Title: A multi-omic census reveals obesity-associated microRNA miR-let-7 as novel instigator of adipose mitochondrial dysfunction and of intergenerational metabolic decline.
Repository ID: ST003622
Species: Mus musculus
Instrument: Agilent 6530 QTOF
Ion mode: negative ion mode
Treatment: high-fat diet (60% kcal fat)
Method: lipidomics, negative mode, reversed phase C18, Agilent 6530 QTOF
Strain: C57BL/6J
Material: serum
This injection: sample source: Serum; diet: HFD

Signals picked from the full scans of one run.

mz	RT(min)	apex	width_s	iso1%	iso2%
560.436	3.37	1.4e4	5	38	13
351.251	3.37	3.7e3	10	-	-
602.446	3.41	1.1e4	6	47	-
604.461	3.44	2.1e4	5	39	12
307.266	3.45	4.6e4	5	22	3
389.274	3.45	7.3e3	4	24	-
1002.522	3.46	6.2e3	6	50	20
776.499	3.50	9.1e3	4	43	20
574.452	3.55	1.3e5	6	33	11
295.265	3.55	6.9e3	6	20	-
656.454	3.56	4.3e3	7	40	-
764.550	3.56	4.0e3	6	51	29
616.462	3.58	1.4e4	7	37	-
586.451	3.58	6.7e3	6	38	18
978.524	3.60	3.9e3	6	59	-
618.477	3.61	3.6e4	6	41	13
604.462	3.65	8.1e3	5	40	13
283.266	3.72	5.4e5	5	20	2
365.269	3.72	8.1e4	5	22	4
447.271	3.72	2.6e4	5	25	6
529.275	3.72	1.0e4	5	33	8
589.517	3.72	6.9e3	4	38	-
611.278	3.72	5.4e3	5	34	-
441.254	3.72	5.2e3	6	26	-
671.520	3.72	5.0e3	4	40	-
419.241	3.72	4.0e3	7	34	-
523.258	3.72	3.9e3	6	37	-
451.305	3.74	6.8e3	5	22	8
369.302	3.75	2.9e4	5	22	4
397.301	3.78	7.2e3	5	29	-
1004.539	3.79	5.3e3	10	55	24
591.470	3.84	3.6e3	5	24	-
588.468	3.86	1.2e5	5	35	12
391.284	3.86	1.0e4	5	23	-
670.470	3.86	3.9e3	5	51	20
309.281	3.86	6.7e4	5	21	4
600.467	3.88	4.6e3	6	39	-
630.478	3.89	5.0e3	7	47	-
714.506	3.90	3.6e3	6	51	-
159.978	3.90	3.6e3	78	-	-
521.385	3.91	2.4e4	5	34	8
603.388	3.91	8.2e3	5	40	-
632.492	3.92	1.1e4	5	45	15
738.508	3.95	3.5e3	8	47	-
641.409	3.99	9.1e3	6	43	21
469.030	3.99	4.7e3	80	-	-
733.550	4.01	7.2e3	5	48	15
740.523	4.05	4.6e3	7	59	-
833.519	4.08	8.0e4	5	48	14
915.521	4.08	5.9e3	6	56	23
1081.698	4.09	5.4e3	6	64	22
297.281	4.10	5.8e3	7	20	-
764.527	4.11	4.8e3	7	47	-
100.935	4.13	1.1e4	78	-	-
1021.525	4.13	3.5e3	5	63	-
857.519	4.14	1.8e5	5	51	-
881.518	4.14	1.8e4	5	55	20
939.522	4.14	1.3e4	5	55	-
918.612	4.14	3.5e3	5	57	21
602.483	4.17	3.4e4	5	38	14
759.566	4.19	3.9e4	6	47	14
841.567	4.19	5.5e3	7	49	20
841.571	4.20	5.4e3	3	50	20
923.580	4.21	3.7e3	6	54	-
859.532	4.22	4.9e4	11	48	15
941.539	4.22	3.7e3	12	50	22
887.618	4.23	7.8e3	6	56	31
883.534	4.27	6.6e4	6	55	16
965.536	4.27	4.8e3	6	50	20
745.503	4.28	9.5e3	5	43	-
747.565	4.29	1.5e4	6	46	14
1063.688	4.32	8.4e3	6	65	25
465.309	4.33	6.7e3	14	-	-
777.576	4.34	4.0e3	7	46	-
143.993	4.36	5.5e3	109	-	-
835.534	4.39	2.2e4	6	57	16
871.534	4.40	1.3e4	5	57	18
700.536	4.41	6.8e3	5	48	-
742.539	4.41	4.7e3	6	49	16
311.297	4.45	1.4e4	6	24	-
814.565	4.46	1.1e4	6	54	-
732.563	4.47	1.0e5	6	45	12
768.540	4.47	1.4e4	6	45	46
846.556	4.47	9.2e3	6	48	20
822.595	4.47	4.7e3	6	46	18
795.558	4.47	4.5e3	6	47	20
1426.840	4.52	4.8e3	5	79	42
446.377	4.53	1.0e4	6	31	8
788.545	4.53	8.8e3	6	49	31
387.027	4.54	1.0e4	107	-	-
445.369	4.54	3.9e3	6	-	-
766.539	4.54	3.5e3	12	56	-
305.025	4.55	2.0e4	204	-	-
337.312	4.56	1.1e4	6	24	5
446.205	4.56	3.6e3	75	27	-
519.370	4.57	8.0e3	5	32	15
761.582	4.58	1.5e5	5	46	11
843.584	4.58	1.7e4	6	50	16
747.523	4.58	9.0e3	5	43	15
919.569	4.58	3.5e3	7	76	-
925.588	4.58	6.3e3	6	53	17
687.543	4.58	5.1e3	5	45	12
943.552	4.60	9.6e3	5	55	22
764.584	4.60	4.2e3	5	-	-
861.551	4.61	3.1e5	5	49	14
709.504	4.61	8.0e3	5	50	-
537.381	4.61	4.0e3	7	44	-
627.500	4.63	1.3e5	6	44	-
909.550	4.65	3.9e4	6	59	-
885.551	4.66	2.2e6	6	54	17
885.778	4.66	1.9e5	6	49	12
889.561	4.66	1.3e4	6	-	-
1065.522	4.66	3.7e3	8	57	-
830.560	4.67	9.2e3	7	44	15
1043.539	4.67	3.9e3	7	62	26
967.552	4.68	3.7e4	10	53	19
779.562	4.68	3.6e3	5	51	15
1049.555	4.69	7.4e3	8	60	-
752.538	4.69	6.9e3	9	45	31
629.513	4.70	2.9e4	8	42	11
806.597	4.70	3.6e3	9	52	21
777.560	4.71	3.8e3	7	63	-
804.583	4.72	7.3e3	6	49	-
653.515	4.72	4.4e3	5	58	-
1131.558	4.72	3.6e3	9	-	-
828.546	4.73	1.4e4	5	50	-
915.599	4.73	9.1e3	6	61	22
714.553	4.75	9.8e4	5	43	21
750.529	4.75	1.1e4	7	49	-
796.555	4.75	6.3e3	5	52	24
659.513	4.76	5.6e3	6	44	-
899.566	4.77	1.3e4	6	51	-
100.935	4.77	1.2e4	10	-	-
479.375	4.77	4.5e4	6	34	8
465.310	4.77	4.9e3	24	36	-
158.977	4.78	2.4e4	10	18	-
561.378	4.78	9.7e3	5	36	12
814.560	4.79	3.1e4	16	52	-
911.565	4.79	2.0e4	5	55	20
325.186	4.79	4.1e3	6	-	-
155.004	4.79	3.7e3	10	-	-
293.179	4.80	1.7e4	9	19	-
265.149	4.80	1.5e4	7	-	-
341.112	4.80	1.1e4	7	17	-
400.147	4.80	1.1e4	8	-	-
291.201	4.80	1.0e4	8	25	-
201.038	4.80	9.8e3	23	-	-
89.026	4.80	8.5e3	8	-	-
61.990	4.80	7.9e3	7	-	-
422.132	4.80	7.2e3	7	44	-
179.058	4.80	6.8e3	8	-	-
291.010	4.80	5.1e3	9	-	-
181.073	4.80	4.6e3	16	-	-
311.171	4.80	4.5e3	7	25	-
397.228	4.80	4.0e3	8	28	-
276.994	4.80	3.8e3	7	-	-
374.994	4.80	3.7e3	7	-	-
373.204	4.80	3.5e3	7	28	-
223.022	4.81	4.2e4	23	-	-
305.025	4.81	4.0e4	18	10	2
299.008	4.81	2.8e4	9	9	-
387.028	4.81	2.1e4	9	13	-
127.003	4.81	1.9e4	7	-	-
381.011	4.81	1.4e4	9	15	-
463.013	4.81	1.2e4	8	17	-
277.185	4.81	9.5e3	8	23	-
309.177	4.81	8.8e3	8	-	-
116.974	4.81	6.9e3	6	-	-
787.596	4.81	6.5e3	5	-	-
353.204	4.81	6.3e3	8	-	-
283.033	4.81	5.2e3	6	22	-
337.232	4.81	4.7e3	9	28	-
482.152	4.81	4.3e3	7	-	-
335.036	4.81	3.7e3	8	-	-
171.029	4.82	5.3e4	8	6	-
773.534	4.82	4.7e4	5	49	15
194.990	4.82	3.0e4	10	-	-
489.376	4.82	2.6e4	7	31	8
143.993	4.82	1.7e4	6	-	-
838.560	4.82	1.6e4	11	51	-
305.217	4.82	1.1e4	8	18	-
469.030	4.82	6.7e3	9	-	-
340.127	4.82	6.6e3	7	-	-
401.137	4.82	5.6e3	7	-	-
376.103	4.82	5.3e3	8	-	-
763.592	4.82	5.1e3	5	-	-
855.539	4.82	4.8e3	5	-	-
253.035	4.82	4.4e3	8	-	-
545.016	4.82	4.2e3	9	20	-
488.380	4.82	6.4e3	6	-	-
319.232	4.82	5.5e3	8	-	-
375.181	4.82	5.0e3	11	-	-
373.013	4.82	4.3e3	7	-	-
101.006	4.82	3.6e3	7	-	-
501.378	4.82	3.5e3	7	-	-
888.568	4.83	7.9e4	5	30	-
802.560	4.83	9.3e3	5	44	-
156.999	4.83	6.8e3	17	-	-
449.153	4.83	3.6e3	8	-	-
445.201	4.85	2.5e4	39	25	-
507.368	4.86	5.1e3	12	37	-
896.564	4.87	5.3e3	17	-	-
425.364	4.90	3.7e3	24	-	-
1004.581	4.92	4.2e3	9	60	28
840.577	4.93	1.0e5	6	50	15
790.560	4.93	1.4e4	9	46	15
922.578	4.93	1.4e4	7	54	-
812.550	4.93	8.9e3	9	52	-
788.590	4.93	7.8e3	8	48	-
758.579	4.95	5.9e4	7	47	13
698.558	4.95	5.8e4	7	46	13
863.565	4.95	2.7e4	7	-	-
734.535	4.95	4.3e3	10	-	-
872.568	4.97	3.7e3	11	44	-
864.575	4.97	8.3e4	7	51	15
912.574	4.97	9.0e3	7	-	-
899.565	4.97	5.8e3	6	-	-
1028.581	4.97	3.8e3	7	57	-
871.572	4.98	3.5e3	8	-	-
946.578	4.99	1.0e4	7	57	23
239.098	4.99	3.9e3	14	23	23
828.575	5.03	4.9e3	6	53	-
570.509	5.04	3.8e3	6	39	-
1454.872	5.06	7.5e3	5	91	44
980.580	5.06	6.6e3	4	56	21
974.564	5.07	3.8e3	8	58	24
760.591	5.08	7.5e3	6	46	-
913.580	5.09	9.7e3	5	59	25
738.508	5.11	1.2e4	7	48	15
898.579	5.11	3.7e4	8	54	-
792.540	5.11	5.5e3	10	45	51
876.597	5.12	6.1e3	7	55	-
234.977	5.12	5.1e3	13	-	-
816.801	5.13	1.1e5	5	-	-
1574.134	5.13	2.2e4	5	97	50
742.539	5.13	2.0e4	7	46	14
846.585	5.13	1.4e4	6	51	18
802.559	5.13	9.4e3	6	57	-
816.577	5.14	1.4e6	6	51	14
870.553	5.14	1.3e4	6	50	-
786.508	5.14	7.7e3	6	48	16
762.508	5.15	1.5e4	7	47	-
775.550	5.15	8.1e3	7	53	20
864.577	5.18	4.2e5	6	53	-
1622.133	5.18	9.5e3	7	101	53
1598.133	5.18	8.6e3	6	105	51
804.573	5.18	3.5e3	10	-	-
826.562	5.19	4.1e3	8	50	-
918.549	5.19	3.7e3	7	56	-
840.577	5.20	5.7e5	7	51	-
766.539	5.20	9.9e3	7	52	-
790.543	5.20	7.1e3	6	-	-
946.579	5.21	1.0e4	9	64	-
894.567	5.21	7.6e3	7	56	-
1646.133	5.21	4.4e3	6	101	62
789.612	5.21	6.7e3	7	-	-
922.579	5.23	1.9e4	8	54	-
339.328	5.24	5.9e3	9	-	-
913.581	5.26	6.5e3	6	-	-
744.595	5.30	4.1e3	5	-	-
365.343	5.30	8.9e3	6	28	-
842.591	5.31	1.9e5	12	47	-
714.508	5.31	4.8e4	6	43	12
796.512	5.31	7.0e3	7	52	18
924.594	5.32	1.5e4	13	60	22
792.575	5.34	3.0e4	7	48	14
874.574	5.34	3.7e3	8	58	-
844.590	5.35	2.9e4	8	-	-
552.500	5.35	4.3e3	9	40	-
768.553	5.35	3.9e3	15	50	-
890.591	5.35	2.8e4	7	59	-
762.509	5.36	2.4e5	6	49	13
866.591	5.36	9.4e4	8	51	-
844.511	5.37	3.1e4	3	53	-
948.593	5.37	9.2e3	9	-	-
926.574	5.37	3.5e3	4	-	-
738.508	5.38	7.3e4	6	47	-
614.537	5.38	1.4e4	6	43	11
820.515	5.38	1.2e4	6	52	-
554.515	5.38	6.9e3	7	40	11
949.598	5.40	4.9e3	8	-	-
655.423	5.40	4.2e3	7	54	16
1006.597	5.40	3.6e3	11	60	-
565.447	5.41	4.1e3	16	41	-
582.510	5.43	4.8e3	6	38	17
156.999	5.45	5.9e3	11	-	-
830.591	5.46	2.2e4	7	52	17
637.469	5.46	6.1e3	6	46	-
822.534	5.49	9.7e3	6	51	-
740.524	5.50	5.4e4	7	47	14
878.597	5.52	5.9e3	8	54	25
848.588	5.52	5.7e3	7	51	-
872.562	5.52	4.9e3	6	51	-
818.593	5.53	3.7e5	8	49	13
788.524	5.53	5.5e4	6	52	16
900.594	5.53	3.0e4	11	52	18
854.591	5.53	1.0e4	9	-	-
824.578	5.53	5.4e3	8	56	-
1578.164	5.53	4.8e3	7	94	52
157.002	5.53	4.6e3	4	-	-
744.555	5.54	7.3e3	9	44	-
870.537	5.54	6.7e3	5	57	-
802.595	5.54	3.7e3	9	-	-
764.524	5.54	1.1e5	6	47	13
846.528	5.55	1.5e4	6	50	-
855.595	5.55	4.9e3	9	-	-
976.582	5.55	3.6e3	11	49	-
850.596	5.59	5.8e3	9	52	-
982.596	5.59	6.8e3	13	51	27
786.609	5.62	5.4e3	7	54	-
353.343	5.62	4.2e3	14	34	-
826.596	5.63	1.3e4	7	53	-
381.010	5.63	6.7e3	14	-	-
726.588	5.63	5.8e3	7	54	25
305.025	5.64	2.5e4	11	10	-
387.028	5.64	1.1e4	9	-	-
223.022	5.66	3.7e4	28	-	-
463.013	5.67	5.2e3	11	-	-
239.098	5.67	4.0e3	31	-	-
698.513	5.69	1.3e4	8	44	-
156.998	5.69	5.6e3	13	-	-
910.523	5.69	3.5e3	5	57	-
828.518	5.70	2.5e4	6	56	-
746.514	5.72	1.6e5	7	48	-
716.524	5.72	7.5e3	9	50	17
876.611	5.72	3.7e3	10	55	-
1008.613	5.73	6.6e3	6	57	23
752.528	5.73	3.5e3	8	51	-
804.517	5.74	1.1e4	6	51	-
852.612	5.74	9.8e3	7	-	-
722.513	5.75	8.5e4	6	45	-
626.537	5.75	4.0e3	6	45	24
596.526	5.76	5.9e4	6	41	11
926.610	5.76	3.6e4	10	53	18
700.526	5.76	6.3e3	8	45	14
853.615	5.76	5.5e3	7	-	-
536.505	5.77	6.7e3	7	39	10
1002.596	5.77	3.6e3	11	69	31
748.528	5.79	1.1e5	9	46	-
1630.196	5.79	1.2e4	6	104	62
830.557	5.79	9.2e3	10	52	-
874.617	5.79	8.2e3	7	62	-
844.609	5.80	9.1e5	7	53	15
770.570	5.80	1.5e4	8	49	-
904.628	5.80	4.5e3	7	49	-
898.586	5.81	9.0e3	7	-	-
724.527	5.82	2.5e4	9	47	-
234.978	5.83	3.9e3	12	-	-
899.596	5.83	4.8e3	10	-	-
892.607	5.84	1.1e5	7	55	17
832.599	5.84	4.1e3	8	47	-
794.570	5.86	7.9e3	8	55	19
1654.195	5.86	5.9e3	7	109	59
1678.195	5.86	4.3e3	7	101	-
868.608	5.87	4.5e5	7	54	17
772.530	5.87	4.0e4	6	51	21
898.604	5.87	6.5e3	4	-	-
922.587	5.87	5.1e3	7	53	21
854.574	5.87	4.9e3	7	-	-
726.540	5.87	4.2e3	10	39	-
974.610	5.88	5.0e3	11	-	-
872.619	5.90	4.1e3	7	30	-
950.610	5.91	2.3e4	10	57	-
591.428	5.92	8.5e3	6	39	17
547.438	5.92	3.7e3	7	50	24
750.539	5.93	1.6e4	14	46	-
804.611	5.93	5.0e3	9	57	25
817.641	5.94	6.0e3	10	-	-
1032.612	5.95	4.4e3	10	64	-
489.395	5.95	3.5e3	6	40	-
742.540	5.98	1.4e5	7	44	12
824.543	5.99	2.3e4	7	50	17
772.625	5.99	5.4e3	6	54	28
906.547	6.00	3.9e3	6	51	23
820.606	6.01	1.8e4	8	52	17
895.626	6.01	6.7e3	8	-	-
902.604	6.01	3.5e3	6	-	-
790.540	6.03	5.7e4	7	52	15
367.359	6.03	2.1e4	12	29	6
598.541	6.03	1.7e4	7	41	9
449.362	6.03	3.6e3	17	-	-
872.544	6.04	9.7e3	6	54	-
766.540	6.05	2.0e5	6	47	13
930.550	6.05	6.1e3	7	57	23
848.543	6.06	3.4e4	7	51	16
1012.554	6.07	3.6e3	7	57	25
642.568	6.08	5.9e3	8	47	19
871.626	6.08	3.1e4	8	33	-
952.624	6.08	1.0e4	8	57	-
700.529	6.09	6.5e3	7	49	-
473.401	6.10	4.2e4	12	-	-
1034.625	6.10	3.8e3	7	62	-
561.452	6.12	4.2e3	7	41	-
474.404	6.12	1.4e4	13	22	-
858.623	6.15	1.0e4	8	62	21
702.544	6.16	4.7e3	8	40	14
925.661	6.16	3.6e3	8	-	-
843.659	6.17	1.7e4	8	-	-
928.626	6.20	2.0e4	9	54	-
846.623	6.21	1.3e5	9	50	15
